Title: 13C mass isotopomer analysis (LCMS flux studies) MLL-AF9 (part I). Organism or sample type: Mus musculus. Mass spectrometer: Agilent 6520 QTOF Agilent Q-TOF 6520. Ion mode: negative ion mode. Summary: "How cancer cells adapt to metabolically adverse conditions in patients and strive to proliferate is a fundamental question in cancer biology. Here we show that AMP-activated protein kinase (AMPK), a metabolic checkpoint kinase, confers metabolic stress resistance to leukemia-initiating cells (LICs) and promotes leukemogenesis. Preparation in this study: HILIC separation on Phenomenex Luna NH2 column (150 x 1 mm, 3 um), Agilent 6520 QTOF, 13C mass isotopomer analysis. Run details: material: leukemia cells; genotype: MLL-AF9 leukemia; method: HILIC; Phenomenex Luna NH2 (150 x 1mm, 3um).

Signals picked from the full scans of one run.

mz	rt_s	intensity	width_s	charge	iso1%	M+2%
336.898	919	1.7e3	20	-	-	-
318.077	919	1.5e3	6	-	-	-
711.313	919	1.3e3	7	2	61	-
232.923	920	5.9e3	10	-	-	-
247.041	920	3.5e3	12	-	-	-
636.243	920	2.1e3	72	-	-	-
286.910	920	2.0e3	12	-	-	-
338.063	920	1.9e3	10	-	-	-
470.141	920	1.7e3	7	-	-	-
633.126	920	1.6e3	8	-	-	-
463.092	920	1.4e3	5	-	-	-
1079.527	921	6.2e3	7	2	104	-
582.072	921	5.5e3	6	-	-	-
241.057	921	2.7e3	8	-	-	-
719.352	921	2.0e3	7	3	156	-
409.075	921	1.9e3	8	-	-	-
200.985	921	1.8e3	8	-	-	-
604.054	921	1.7e3	6	-	-	-
173.103	921	1.7e3	21	-	-	-
1123.044	921	1.3e3	7	2	127	-
380.002	922	6.4e3	7	-	-	-
165.019	922	5.6e3	8	-	-	-
645.095	922	4.3e3	6	-	-	-
400.021	922	3.2e3	8	-	-	-
381.999	922	2.8e3	9	-	-	-
719.345	922	2.6e3	10	3	120	-
696.148	922	2.3e3	5	-	-	-
294.049	922	2.0e3	6	-	-	-
132.032	922	1.4e3	5	-	-	-
395.974	922	1.4e3	5	-	-	-
492.040	922	1.2e3	8	-	-	-
583.061	923	5.0e3	7	1	22	-
668.064	923	2.2e3	7	-	-	-
605.042	923	1.2e3	8	-	-	-
314.962	924	1.4e3	15	-	-	-
609.767	925	2.5e3	9	2	73	-
396.959	925	2.4e3	7	1	43	69
345.010	925	2.3e3	7	-	-	-
330.061	925	2.1e3	7	-	-	-
691.090	925	2.0e3	8	-	-	-
